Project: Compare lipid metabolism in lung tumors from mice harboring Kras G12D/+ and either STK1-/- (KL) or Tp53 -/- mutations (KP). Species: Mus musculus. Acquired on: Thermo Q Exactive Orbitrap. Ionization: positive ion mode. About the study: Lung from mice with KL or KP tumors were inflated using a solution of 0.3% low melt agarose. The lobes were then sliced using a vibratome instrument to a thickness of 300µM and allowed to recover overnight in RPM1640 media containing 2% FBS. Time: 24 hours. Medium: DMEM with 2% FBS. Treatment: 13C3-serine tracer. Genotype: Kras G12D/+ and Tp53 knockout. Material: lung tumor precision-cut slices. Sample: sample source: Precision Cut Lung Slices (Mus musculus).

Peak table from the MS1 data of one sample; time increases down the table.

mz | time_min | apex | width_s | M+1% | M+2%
845.663 | 14.39 | 1.2e6 | 8 | 54 | -
704.581 | 14.39 | 7.8e5 | 8 | - | -
966.885 | 14.39 | 6.3e5 | 22 | - | -
753.428 | 14.40 | 4.0e6 | 6 | 43 | -
979.764 | 14.40 | 6.6e5 | 17 | - | -
840.729 | 14.42 | 2.3e6 | 6 | - | -
1226.142 | 14.42 | 6.4e5 | 5 | - | -
577.517 | 14.43 | 3.9e6 | 7 | - | -
980.767 | 14.43 | 1.5e6 | 17 | - | -
959.863 | 14.43 | 1.1e6 | 22 | - | -
613.556 | 14.43 | 6.8e5 | 9 | - | -
808.703 | 14.43 | 1.5e6 | 6 | 53 | -
861.743 | 14.44 | 8.8e5 | 5 | - | -
1552.366 | 14.44 | 7.4e5 | 16 | - | -
596.561 | 14.45 | 4.5e6 | 6 | 41 | -
631.567 | 14.45 | 2.2e6 | 6 | 52 | -
876.647 | 14.45 | 1.6e6 | 6 | 77 | 30
1011.914 | 14.45 | 1.5e6 | 30 | - | -
978.760 | 14.45 | 1.4e6 | 21 | - | -
601.519 | 14.45 | 1.4e6 | 31 | 39 | -
993.732 | 14.45 | 6.7e5 | 16 | - | -
974.808 | 14.46 | 6.6e6 | 39 | - | -
867.729 | 14.46 | 5.9e6 | 13 | 41 | -
826.714 | 14.46 | 5.5e6 | 6 | - | -
1000.815 | 14.46 | 3.0e6 | 16 | - | -
848.695 | 14.46 | 1.5e6 | 7 | 70 | 30
958.859 | 14.46 | 1.5e6 | 17 | - | -
878.701 | 14.46 | 1.1e6 | 9 | 68 | -
854.760 | 14.46 | 8.9e5 | 18 | - | -
981.770 | 14.46 | 8.8e5 | 20 | 57 | -
865.554 | 14.46 | 6.3e5 | 9 | - | -
955.844 | 14.48 | 4.1e6 | 21 | - | -
1344.249 | 14.48 | 6.5e5 | 7 | 102 | -
996.802 | 14.49 | 6.1e6 | 16 | 68 | 31
999.812 | 14.49 | 4.3e6 | 16 | - | -
957.858 | 14.49 | 2.7e6 | 23 | - | -
977.757 | 14.49 | 2.4e6 | 16 | - | -
1001.819 | 14.49 | 1.7e6 | 15 | 39 | -
1010.912 | 14.49 | 1.5e6 | 29 | - | -
1007.875 | 14.49 | 1.2e6 | 25 | - | -
1001.757 | 14.49 | 6.2e5 | 17 | 69 | -
696.627 | 14.50 | 6.3e6 | 7 | 50 | 15
653.550 | 14.50 | 1.3e6 | 11 | 55 | -
670.577 | 14.50 | 4.8e6 | 6 | - | -
892.678 | 14.50 | 9.1e5 | 9 | - | -
675.533 | 14.50 | 7.0e5 | 4 | - | -
677.665 | 14.51 | 1.0e6 | 7 | - | -
646.612 | 14.52 | 1.3e6 | 7 | 62 | -
692.610 | 14.52 | 8.6e5 | 7 | - | -
606.618 | 14.52 | 7.1e5 | 8 | - | -
623.561 | 14.53 | 1.9e6 | 6 | 40 | -
733.693 | 14.53 | 7.0e5 | 6 | 66 | -
839.698 | 14.54 | 3.1e6 | 8 | - | -
936.839 | 14.54 | 1.3e6 | 26 | 68 | -
1005.868 | 14.54 | 1.0e6 | 15 | - | -
854.700 | 14.54 | 9.0e5 | 12 | - | -
645.543 | 14.55 | 3.5e6 | 7 | 47 | 11
918.695 | 14.55 | 3.4e6 | 9 | 56 | -
846.293 | 14.55 | 1.7e6 | 5 | 74 | 54
677.654 | 14.55 | 1.2e6 | 7 | - | -
654.640 | 14.55 | 8.3e5 | 6 | - | -
1008.878 | 14.55 | 7.9e5 | 17 | - | -
874.630 | 14.55 | 6.3e5 | 6 | - | -
1500.411 | 14.56 | 2.3e6 | 16 | 86 | 79
655.566 | 14.56 | 2.2e6 | 13 | 49 | -
698.666 | 14.56 | 1.9e6 | 6 | 53 | -
673.577 | 14.56 | 1.7e6 | 6 | 43 | -
948.882 | 14.56 | 1.4e6 | 17 | 33 | -
695.559 | 14.56 | 7.3e5 | 6 | - | -
564.543 | 14.57 | 4.2e6 | 7 | 20 | -
603.533 | 14.57 | 2.7e6 | 7 | - | -
690.636 | 14.57 | 1.1e6 | 5 | - | -
944.711 | 14.58 | 1.8e6 | 9 | - | -
957.770 | 14.58 | 7.4e5 | 8 | - | -
654.567 | 14.58 | 6.9e5 | 10 | - | -
947.880 | 14.59 | 1.9e6 | 24 | - | -
1498.411 | 14.59 | 1.4e6 | 15 | 138 | -
810.791 | 14.59 | 9.3e5 | 21 | 60 | -
634.641 | 14.59 | 9.1e5 | 7 | - | -
632.635 | 14.60 | 2.9e6 | 9 | - | -
851.697 | 14.60 | 1.5e6 | 8 | 52 | -
1503.408 | 14.60 | 9.3e5 | 16 | - | -
604.537 | 14.60 | 6.6e5 | 6 | - | -
887.863 | 14.60 | 6.2e5 | 17 | - | -
648.593 | 14.61 | 4.7e6 | 7 | 49 | -
716.619 | 14.61 | 1.3e6 | 10 | - | -
945.714 | 14.61 | 1.1e6 | 9 | - | -
666.639 | 14.61 | 9.9e5 | 7 | 56 | -
633.638 | 14.63 | 1.6e6 | 9 | - | -
672.627 | 14.63 | 2.5e6 | 6 | 64 | 30
931.806 | 14.63 | 1.0e6 | 13 | - | -
613.556 | 14.63 | 7.0e5 | 9 | - | -
908.757 | 14.64 | 1.8e6 | 18 | - | -
658.611 | 14.64 | 1.8e6 | 5 | 53 | -
854.664 | 14.64 | 1.6e6 | 8 | - | -
878.664 | 14.64 | 9.4e5 | 7 | - | -
881.760 | 14.64 | 8.9e5 | 11 | - | -
717.622 | 14.64 | 7.3e5 | 12 | - | -
651.533 | 14.65 | 1.1e6 | 5 | 36 | -
629.550 | 14.66 | 4.8e6 | 6 | 35 | -
919.717 | 14.66 | 3.5e6 | 15 | - | -
855.731 | 14.66 | 3.2e6 | 12 | 58 | 23
940.808 | 14.66 | 1.8e6 | 16 | - | -
918.746 | 14.66 | 1.6e6 | 10 | - | -
923.729 | 14.66 | 1.4e6 | 19 | 50 | -
995.712 | 14.66 | 7.9e5 | 10 | - | -
600.608 | 14.66 | 6.6e5 | 6 | - | -
1540.364 | 14.66 | 6.2e5 | 4 | - | -
943.817 | 14.67 | 1.3e6 | 10 | - | -
855.669 | 14.67 | 1.2e6 | 7 | 35 | -
660.614 | 14.67 | 9.8e5 | 29 | 35 | -
863.893 | 14.67 | 8.7e5 | 16 | - | -
602.513 | 14.67 | 7.0e5 | 15 | - | -
696.677 | 14.68 | 1.3e6 | 6 | - | -
1004.865 | 14.68 | 1.1e6 | 27 | - | -
754.692 | 14.68 | 6.7e5 | 13 | 45 | -
672.593 | 14.69 | 5.3e6 | 6 | 50 | 12
631.566 | 14.69 | 5.1e6 | 16 | 49 | -
865.787 | 14.69 | 3.0e6 | 19 | - | -
852.745 | 14.69 | 2.8e6 | 14 | - | -
667.607 | 14.69 | 2.0e6 | 11 | 25 | -
886.859 | 14.69 | 1.1e6 | 17 | - | -
677.548 | 14.69 | 7.5e5 | 5 | - | -
916.678 | 14.69 | 7.5e5 | 9 | - | -
907.755 | 14.70 | 5.9e6 | 19 | - | -
916.738 | 14.70 | 5.3e6 | 17 | 64 | -
922.725 | 14.70 | 3.3e6 | 20 | - | -
1022.817 | 14.70 | 1.8e6 | 21 | - | -
959.885 | 14.70 | 8.5e5 | 33 | - | -
604.529 | 14.70 | 8.0e5 | 10 | - | -
833.730 | 14.70 | 7.4e5 | 8 | - | -
671.559 | 14.71 | 6.9e5 | 9 | - | -
633.573 | 14.71 | 6.2e5 | 9 | - | -
846.835 | 14.72 | 4.4e6 | 17 | - | -
885.815 | 14.72 | 2.2e6 | 13 | 84 | -
853.748 | 14.72 | 1.7e6 | 15 | - | -
889.829 | 14.72 | 1.0e6 | 13 | - | -
866.791 | 14.72 | 9.1e5 | 16 | - | -
684.627 | 14.72 | 7.2e5 | 6 | - | -
666.603 | 14.73 | 4.9e6 | 13 | - | -
935.789 | 14.73 | 4.2e6 | 44 | - | -
844.829 | 14.73 | 4.0e6 | 16 | - | -
929.778 | 14.73 | 2.1e6 | 11 | 39 | -
859.878 | 14.73 | 1.3e6 | 15 | - | -
843.684 | 14.73 | 1.2e6 | 18 | - | -
878.791 | 14.74 | 2.5e6 | 16 | 69 | -
865.727 | 14.74 | 1.0e6 | 10 | - | -
622.577 | 14.74 | 8.6e5 | 12 | 56 | -
853.858 | 14.75 | 2.3e6 | 17 | 51 | -
883.808 | 14.75 | 2.1e6 | 13 | 71 | -
881.802 | 14.75 | 1.6e6 | 16 | - | -
849.845 | 14.76 | 5.0e6 | 18 | - | -
887.822 | 14.76 | 1.9e6 | 17 | 55 | -
958.883 | 14.76 | 1.3e6 | 29 | - | -
786.637 | 14.76 | 6.2e5 | 8 | - | -
878.761 | 14.77 | 1.5e6 | 20 | - | -
1025.828 | 14.77 | 1.3e6 | 10 | - | -
674.609 | 14.77 | 1.0e6 | 4 | - | -
912.795 | 14.77 | 9.4e5 | 24 | - | -
862.889 | 14.77 | 9.4e5 | 9 | - | -
865.899 | 14.77 | 6.9e5 | 16 | 64 | -
847.839 | 14.78 | 6.7e6 | 15 | 62 | -
845.832 | 14.78 | 6.3e6 | 18 | - | -
896.713 | 14.78 | 6.2e6 | 9 | - | -
841.818 | 14.78 | 6.1e6 | 17 | 73 | 90
840.815 | 14.78 | 4.9e6 | 20 | - | -
850.848 | 14.78 | 3.2e6 | 17 | - | -
928.775 | 14.78 | 3.0e6 | 20 | - | -
880.798 | 14.78 | 1.5e6 | 11 | - | -
882.804 | 14.78 | 1.4e6 | 17 | - | -
1023.821 | 14.78 | 1.4e6 | 21 | - | -
856.869 | 14.78 | 1.3e6 | 16 | - | -
857.872 | 14.78 | 1.3e6 | 14 | 80 | -
1397.950 | 14.78 | 9.1e5 | 9 | 80 | -
787.670 | 14.78 | 7.3e5 | 11 | - | -
816.648 | 14.78 | 7.3e5 | 8 | - | -
707.542 | 14.78 | 7.0e5 | 9 | - | -
1709.461 | 14.78 | 6.8e5 | 13 | - | -
578.522 | 14.78 | 6.7e5 | 15 | - | -
1630.489 | 14.78 | 6.5e5 | 12 | - | -
855.777 | 14.78 | 6.5e5 | 14 | 75 | -
851.852 | 14.79 | 3.5e6 | 17 | 50 | -
860.882 | 14.79 | 1.2e6 | 11 | - | -
526.482 | 14.79 | 1.1e6 | 17 | 34 | -
553.501 | 14.79 | 9.3e5 | 17 | - | -
915.802 | 14.79 | 8.5e5 | 13 | - | -
1414.977 | 14.80 | 1.1e6 | 8 | 81 | 52
580.529 | 14.80 | 1.0e6 | 13 | 50 | -
855.865 | 14.81 | 1.4e6 | 17 | - | -
832.680 | 14.81 | 9.2e5 | 10 | - | -
939.799 | 14.82 | 1.2e6 | 29 | - | -
879.764 | 14.82 | 1.0e6 | 15 | - | -
1631.492 | 14.82 | 7.6e5 | 13 | - | -
1026.832 | 14.82 | 7.2e5 | 17 | - | -
1024.824 | 14.82 | 7.1e5 | 13 | - | -
653.548 | 14.83 | 8.4e5 | 7 | - | -
932.758 | 14.83 | 8.3e5 | 20 | - | -
821.664 | 14.83 | 7.7e5 | 12 | - | -
648.593 | 14.84 | 5.8e6 | 6 | 51 | 11
523.472 | 14.84 | 9.8e5 | 10 | - | -
